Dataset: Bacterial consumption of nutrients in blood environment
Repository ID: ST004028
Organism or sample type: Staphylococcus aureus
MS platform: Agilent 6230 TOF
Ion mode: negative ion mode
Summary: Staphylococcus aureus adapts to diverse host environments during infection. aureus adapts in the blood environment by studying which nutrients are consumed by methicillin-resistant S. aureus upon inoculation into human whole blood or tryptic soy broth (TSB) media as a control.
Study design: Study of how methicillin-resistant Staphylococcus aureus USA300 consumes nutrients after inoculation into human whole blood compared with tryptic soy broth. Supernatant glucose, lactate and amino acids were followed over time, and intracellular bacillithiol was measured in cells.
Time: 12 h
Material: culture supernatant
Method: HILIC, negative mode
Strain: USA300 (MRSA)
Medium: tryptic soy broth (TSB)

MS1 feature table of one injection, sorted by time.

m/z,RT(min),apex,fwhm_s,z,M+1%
220.071,5.67,1.1e4,12,-,-
918.823,5.67,5.9e3,5,-,-
258.144,5.69,1.8e4,23,1,21
326.132,5.69,1.5e4,23,-,-
394.120,5.69,1.1e4,22,-,-
685.865,5.70,7.4e3,56,-,-
461.151,5.72,9.8e3,14,-,-
719.859,5.74,7.7e3,51,1,46
1161.782,5.74,5.8e3,15,-,-
957.817,5.75,8.5e3,19,-,-
1025.806,5.75,7.5e3,25,-,-
855.834,5.75,7.1e3,43,-,-
1059.797,5.75,6.4e3,17,1,58
753.852,5.77,7.9e3,26,1,53
991.810,5.77,6.6e3,18,-,-
1195.778,5.77,5.2e3,16,-,-
216.933,5.80,1.7e4,14,-,-
787.847,5.80,8.1e3,50,-,-
923.822,5.80,7.5e3,24,1,51
821.842,5.80,7.0e3,73,-,-
1093.794,5.80,6.6e3,17,1,57
218.934,5.82,1.3e4,12,-,-
1054.784,5.85,5.1e3,52,-,-
986.795,5.87,6.3e3,60,-,-
349.027,5.89,9.4e3,15,-,-
417.011,5.89,5.8e3,13,-,-
688.960,5.89,5.7e3,15,-,-
889.828,5.90,8.4e3,33,-,-
756.948,5.90,5.7e3,13,-,-
145.061,5.92,3.2e4,13,-,-
213.048,5.94,3.0e4,13,1,11
281.036,5.94,1.8e4,12,-,-
84.009,5.95,1.0e4,87,-,-
219.097,5.97,2.1e4,14,-,-
1037.997,5.97,6.0e3,73,-,-
312.133,5.97,5.7e3,11,-,-
175.071,5.99,5.7e3,21,-,-
111.857,5.99,5.5e3,9,-,-
189.087,6.00,2.3e4,13,1,12
220.076,6.00,8.7e3,8,-,-
287.086,6.00,7.8e3,15,-,-
270.144,6.00,6.9e3,20,-,-
427.976,6.00,6.5e3,25,-,-
1052.338,6.00,5.9e3,23,-,-
1086.332,6.00,5.3e3,26,-,-
848.375,6.02,7.3e3,24,-,-
916.364,6.02,6.1e3,27,-,-
325.064,6.02,5.5e3,11,-,-
162.067,6.02,5.4e3,47,-,-
257.075,6.04,9.3e3,15,-,-
882.369,6.04,6.4e3,30,-,-
580.260,6.04,6.2e3,21,-,-
1018.345,6.04,5.6e3,26,-,-
265.129,6.05,8.2e3,28,-,-
950.357,6.05,6.6e3,26,-,-
814.382,6.05,6.3e3,25,-,-
1107.851,6.05,6.3e3,23,-,-
1139.443,6.05,6.1e3,14,1,45
984.351,6.05,5.9e3,28,-,-
971.877,6.07,7.4e3,24,-,-
712.401,6.07,6.4e3,26,-,-
549.170,6.07,5.6e3,19,-,-
503.171,6.09,1.8e4,21,1,27
295.140,6.10,3.3e4,27,-,-
767.914,6.10,1.2e4,23,-,-
1138.438,6.10,9.9e3,14,-,-
903.889,6.10,8.4e3,24,1,29
335.046,6.10,8.2e3,18,-,-
1039.862,6.10,7.0e3,23,-,-
571.161,6.10,6.9e3,23,-,-
699.926,6.12,1.0e4,24,-,-
835.901,6.12,1.0e4,23,1,25
267.061,6.12,8.2e3,11,-,-
186.037,6.12,6.2e3,21,-,-
118.050,6.12,5.6e3,20,-,-
199.069,6.14,3.5e4,17,-,-
581.525,6.14,2.0e4,31,1,46
435.187,6.14,1.5e4,29,-,-
140.985,6.14,1.1e4,39,-,-
563.951,6.14,6.3e3,24,-,-
1175.834,6.14,5.7e3,23,-,-
88.040,6.15,2.9e4,21,-,-
292.002,6.15,1.7e4,23,-,-
512.878,6.15,7.1e3,58,-,-
678.405,6.15,5.2e3,24,-,-
301.112,6.15,5.2e3,7,-,-
187.964,6.17,1.7e4,25,1,22
136.982,6.17,1.7e4,71,-,-
442.893,6.17,1.6e4,75,-,-
359.989,6.17,9.9e3,22,-,-
551.319,6.17,9.3e3,33,-,-
631.939,6.17,8.3e3,24,-,-
617.877,6.17,7.0e3,70,-,-
746.394,6.17,6.5e3,27,-,-
308.916,6.17,5.9e3,50,-,-
583.883,6.17,5.9e3,62,-,-
1035.810,6.17,5.4e3,7,-,-
61.988,6.19,2.0e4,70,-,-
714.843,6.19,1.8e4,73,-,-
374.905,6.19,1.5e4,73,-,-
780.388,6.19,7.3e3,24,-,-
328.112,6.20,2.8e4,25,1,21
396.099,6.20,1.9e4,25,-,-
313.099,6.20,9.7e3,26,-,-
352.161,6.20,9.0e3,24,-,-
521.327,6.20,8.2e3,30,-,-
651.872,6.20,7.6e3,74,-,-
376.903,6.20,6.4e3,44,-,-
745.481,6.20,5.8e3,27,1,64
278.123,6.20,5.1e3,45,-,-
86.986,6.22,1.3e4,73,-,-
157.021,6.22,9.2e3,9,-,-
850.819,6.22,9.0e3,79,1,38
464.087,6.24,8.9e3,25,-,-
102.956,6.25,3.3e4,75,-,-
578.868,6.25,2.1e4,70,-,-
170.943,6.25,1.6e4,74,-,-
134.045,6.25,1.4e4,26,-,-
65.999,6.25,1.4e4,42,-,-
220.072,6.25,1.2e4,23,-,-
225.015,6.25,8.0e3,21,-,-
251.100,6.25,7.7e3,35,-,-
362.202,6.25,7.7e3,19,-,-
444.891,6.25,7.0e3,57,-,-
196.025,6.25,6.7e3,42,-,-
172.942,6.25,6.7e3,63,-,-
918.806,6.25,6.6e3,56,-,-
609.557,6.25,6.0e3,29,1,55
296.139,6.25,5.7e3,9,-,-
572.117,6.25,5.6e3,11,-,-
355.137,6.25,5.4e3,14,-,-
532.075,6.25,5.2e3,27,-,-
459.326,6.27,1.4e4,201,1,45
177.066,6.27,1.3e4,72,1,22
57.976,6.27,1.2e4,84,-,-
572.188,6.27,7.7e3,23,-,-
716.842,6.27,6.8e3,64,-,-
646.855,6.29,1.9e4,66,1,19
505.331,6.29,1.6e4,100,-,-
312.105,6.29,1.0e4,7,-,-
345.119,6.29,9.0e3,32,-,-
580.866,6.29,8.4e3,67,-,-
403.162,6.29,8.4e3,73,-,-
380.091,6.29,8.3e3,11,-,-
197.962,6.29,7.9e3,65,-,-
226.070,6.29,5.5e3,45,-,-
301.105,6.29,5.3e3,16,-,-
129.975,6.30,1.9e4,66,-,-
510.880,6.30,1.8e4,53,-,-
782.831,6.30,1.2e4,78,-,-
104.953,6.30,1.2e4,75,-,-
180.053,6.30,8.6e3,26,-,-
699.477,6.30,7.8e3,90,1,61
677.544,6.32,7.9e3,59,1,47
242.102,6.32,5.6e3,33,-,-
1065.926,6.34,1.4e4,54,-,-
248.039,6.34,1.3e4,61,-,-
648.854,6.35,6.8e3,71,-,-
506.334,6.35,6.2e3,203,-,-
649.512,6.37,2.6e4,69,1,47
137.968,6.37,6.5e3,63,-,-
154.035,6.37,6.1e3,82,-,-
640.183,6.39,1.1e4,14,1,32
1066.927,6.39,5.7e3,74,1,45
244.128,6.39,5.6e3,12,-,-
572.195,6.40,1.7e4,15,1,32
136.862,6.40,1.7e4,51,-,-
172.022,6.40,8.4e3,14,-,-
573.318,6.40,7.3e3,56,-,-
708.170,6.40,5.5e3,21,-,-
145.923,6.42,2.3e4,55,-,-
218.935,6.42,1.7e4,54,-,-
116.927,6.42,9.0e3,81,-,-
550.214,6.42,8.3e3,15,1,33
213.043,6.42,7.0e3,11,-,-
258.144,6.42,6.1e3,13,-,-
1035.807,6.44,6.2e3,14,-,-
142.927,6.45,1.1e4,56,-,-
625.335,6.45,7.4e3,26,1,58
130.930,6.45,6.5e3,26,-,-
518.148,6.45,5.3e3,16,-,-
281.035,6.45,5.2e3,13,-,-
219.096,6.47,5.3e3,21,-,-
146.923,6.52,7.5e3,56,-,-
369.138,6.52,5.8e3,18,-,-
132.867,6.54,4.1e4,50,-,-
115.920,6.55,1.9e4,56,-,-
141.923,6.59,6.5e3,82,-,-
915.594,6.62,2.0e4,16,1,52
740.491,6.62,8.8e3,15,1,49
127.014,6.62,5.3e3,78,-,-
378.917,6.64,6.9e3,374,-,-
808.834,6.65,1.0e4,32,1,23
142.011,6.67,6.2e3,15,-,-
1038.007,6.69,5.1e3,11,-,-
509.041,6.70,5.2e3,52,-,-
549.166,6.72,8.6e3,17,-,-
662.830,6.72,5.8e3,32,-,-
118.050,6.74,1.4e4,12,-,-
254.025,6.74,8.6e3,15,-,-
204.970,6.74,8.3e3,90,-,-
617.153,6.74,5.6e3,14,1,37
334.124,6.74,5.5e3,19,-,-
526.856,6.74,5.5e3,31,-,-
205.081,6.75,2.1e4,22,1,13
604.871,6.75,1.8e4,32,1,17
186.037,6.75,1.4e4,15,-,-
740.846,6.75,1.2e4,32,-,-
672.858,6.77,1.6e4,32,1,17
273.069,6.77,6.6e3,22,-,-
730.817,6.77,5.6e3,38,-,-
345.119,6.77,5.4e3,29,-,-
468.896,6.79,1.9e4,31,-,-
413.108,6.79,5.9e3,55,-,-
876.822,6.80,6.5e3,29,-,-
237.984,6.84,2.4e4,50,-,-
563.182,6.84,7.2e3,17,1,40
359.157,6.84,5.9e3,24,-,-
441.053,6.85,6.6e3,43,-,-
594.843,6.90,5.7e3,33,-,-
226.074,6.92,6.0e3,12,-,-
1038.000,6.92,6.0e3,18,-,-
536.883,6.94,2.1e4,34,-,-
311.046,6.94,1.9e4,14,-,-
304.034,6.94,6.0e3,15,-,-
301.149,6.95,2.1e4,16,1,22
824.808,6.95,6.4e3,22,-,-
379.123,6.97,2.6e4,17,1,23
400.908,6.97,2.3e4,30,-,-
243.059,6.99,3.6e4,15,1,11
620.845,6.99,1.1e4,22,-,-
280.097,6.99,6.4e3,22,-,-
373.065,7.00,1.8e4,33,-,-
345.175,7.00,1.4e4,16,1,22
756.820,7.00,9.2e3,24,-,-
381.085,7.02,3.7e4,10,1,21
305.077,7.02,3.2e4,32,1,17
313.097,7.02,1.8e4,11,1,23
688.328,7.02,1.3e4,12,2,75
226.079,7.02,9.2e3,10,-,-
617.275,7.02,7.5e3,18,1,41
240.088,7.02,6.2e3,192,-,-
652.370,7.02,5.5e3,17,-,-
279.070,7.04,3.2e4,14,-,-
239.089,7.04,9.8e3,39,-,-
267.091,7.04,7.9e3,10,-,-
756.315,7.04,5.7e3,15,1,62
211.082,7.05,2.2e4,16,1,16
552.857,7.05,1.1e4,21,-,-
417.159,7.05,5.7e3,11,-,-
413.163,7.05,5.3e3,14,-,-
337.150,7.07,2.6e4,6,-,-
405.140,7.07,1.9e4,7,-,-
666.346,7.07,1.3e4,17,1,35
349.169,7.07,1.3e4,6,-,-
718.374,7.07,9.3e3,7,1,36
449.236,7.07,7.2e3,8,-,-
165.075,7.07,5.8e3,12,-,-
352.161,7.09,3.9e4,6,1,19
420.149,7.09,3.0e4,8,1,26
332.920,7.09,2.4e4,28,-,-
511.255,7.09,2.0e4,7,1,31
650.387,7.09,1.9e4,8,1,36
416.882,7.09,1.6e4,11,-,-
484.870,7.09,1.2e4,20,-,-
636.818,7.09,1.1e4,9,-,-
704.806,7.09,7.6e3,15,-,-
772.795,7.09,6.0e3,24,-,-
788.767,7.09,5.8e3,8,-,-
348.894,7.10,1.9e4,15,-,-
306.156,7.10,1.9e4,6,-,-
500.844,7.10,1.4e4,7,-,-
349.111,7.10,1.3e4,7,-,-
568.831,7.10,1.0e4,6,-,-
442.227,7.10,8.7e3,11,-,-
652.792,7.10,8.4e3,6,-,-
720.781,7.10,8.2e3,5,-,-
250.088,7.10,6.8e3,7,-,-
804.739,7.10,6.1e3,9,-,-
426.234,7.10,5.9e3,8,-,-
442.170,7.10,5.6e3,10,-,-
251.094,7.10,5.2e3,6,-,-
432.856,7.12,1.5e4,14,-,-
584.805,7.12,1.1e4,11,-,-
281.124,7.12,1.1e4,7,-,-
668.767,7.12,9.3e3,13,-,-
736.754,7.12,6.9e3,6,-,-
820.717,7.12,6.3e3,9,-,-
516.818,7.14,1.4e4,88,-,-
752.728,7.14,6.9e3,19,-,-
448.830,7.15,1.8e4,92,-,-
405.013,7.15,1.0e4,19,-,-
852.663,7.15,7.3e3,18,-,-
836.690,7.15,6.6e3,14,-,-
280.907,7.17,2.9e4,96,-,-
532.791,7.17,1.5e4,88,-,-
616.753,7.17,1.1e4,23,-,-
684.740,7.17,1.1e4,17,1,20
768.702,7.17,8.4e3,18,-,-
488.975,7.17,6.6e3,22,-,-
226.074,7.17,5.4e3,30,-,-
321.052,7.19,3.5e4,72,1,16
388.218,7.19,1.5e4,11,-,-
473.001,7.19,6.1e3,114,-,-
936.626,7.19,5.5e3,14,-,-
251.098,7.22,5.7e3,9,-,-
114.054,7.24,1.4e4,13,-,-
198.016,7.24,1.0e4,11,-,-
250.028,7.24,7.3e3,25,-,-
160.060,7.24,5.4e3,17,-,-
518.902,7.24,5.2e3,20,-,-
182.043,7.25,1.6e4,10,-,-
1037.995,7.25,5.8e3,15,-,-
534.877,7.27,8.8e3,19,-,-
266.003,7.27,7.1e3,16,-,-
366.955,7.29,9.7e3,15,-,-
450.916,7.29,9.2e3,16,-,-
466.890,7.29,8.6e3,16,-,-
686.824,7.29,6.5e3,18,-,-
602.863,7.29,5.7e3,18,-,-
770.783,7.29,5.4e3,20,-,-
199.032,7.30,4.2e4,16,1,8
215.006,7.30,4.2e4,15,1,9
382.928,7.30,1.1e4,14,-,-
298.967,7.32,1.4e4,16,-,-
618.838,7.32,6.9e3,19,-,-
550.850,7.32,5.2e3,18,-,-
282.993,7.34,1.4e4,17,-,-
267.018,7.34,6.7e3,10,-,-
301.055,7.34,6.0e3,14,-,-
702.798,7.34,5.7e3,16,-,-
239.091,7.37,7.1e3,15,-,-
201.086,7.39,7.1e3,31,-,-
267.015,7.42,5.4e3,11,-,-
1038.011,7.45,5.5e3,11,-,-
665.213,7.47,3.5e4,9,1,25
879.141,7.47,2.4e4,11,1,30
963.102,7.47,1.2e4,11,1,39
701.192,7.47,9.8e3,10,1,44
779.206,7.49,1.7e4,10,1,31
863.168,7.49,1.5e4,11,1,39
947.129,7.49,1.0e4,12,1,42
1031.089,7.49,8.3e3,11,1,37
1047.064,7.49,7.3e3,11,-,-
785.152,7.49,6.6e3,12,1,34
145.060,7.62,1.9e4,11,-,-
213.048,7.65,8.1e3,15,-,-
1022.579,7.65,5.5e3,15,-,-
196.071,7.67,2.5e4,14,-,-
345.176,7.67,1.5e4,33,1,22
450.829,7.69,6.7e3,71,-,-
1037.992,7.70,6.2e3,10,-,-
239.090,7.72,7.2e3,77,-,-
760.256,7.72,5.2e3,18,-,-
1021.615,7.74,7.2e3,10,-,-
618.751,7.74,5.9e3,90,-,-
282.906,7.74,5.3e3,86,-,-
600.779,7.75,1.2e4,87,1,14
364.869,7.77,2.5e4,93,1,10
652.373,7.77,1.1e4,35,1,37
722.300,7.77,5.8e3,14,-,-
791.334,7.82,5.9e3,31,1,49
770.700,7.82,5.3e3,60,-,-
420.151,7.84,7.5e3,43,-,-
309.131,7.85,7.2e3,42,-,-
182.988,7.85,5.4e3,7,-,-
90.131,7.87,6.1e3,7,-,-
129.965,7.89,9.9e3,80,-,-
1038.006,7.89,6.5e3,23,-,-
1022.562,7.89,6.1e3,12,-,-
387.149,7.92,4.5e4,41,1,20
718.372,7.94,7.6e3,20,1,47
281.124,7.94,7.6e3,48,-,-
702.714,7.94,6.1e3,63,-,-
868.637,7.94,6.1e3,57,-,-
784.675,7.95,7.7e3,59,1,29
734.348,7.97,1.9e4,22,1,43
534.790,7.97,6.7e3,86,-,-
818.310,7.97,5.3e3,27,1,51
192.076,7.99,1.3e4,53,-,-
700.714,7.99,1.1e4,57,1,25
212.919,8.00,4.6e4,95,1,6
849.375,8.00,9.9e3,11,1,49
464.804,8.02,1.5e4,59,-,-
130.957,8.04,2.7e4,99,-,-
548.766,8.04,1.0e4,63,-,-
811.419,8.04,7.8e3,12,1,45
298.880,8.07,9.0e3,66,-,-
632.727,8.07,8.6e3,48,-,-
550.765,8.09,5.3e3,63,-,-
426.234,8.12,3.3e4,23,1,23
522.763,8.12,6.2e3,74,-,-
594.172,8.12,5.2e3,38,-,-
296.881,8.14,3.0e4,69,-,-
526.191,8.14,1.2e4,26,1,30
220.932,8.14,1.0e4,70,-,-
968.005,8.15,2.1e4,186,-,-
510.205,8.15,7.9e3,37,-,-
246.108,8.15,5.5e3,21,-,-
442.230,8.17,4.2e4,28,1,29
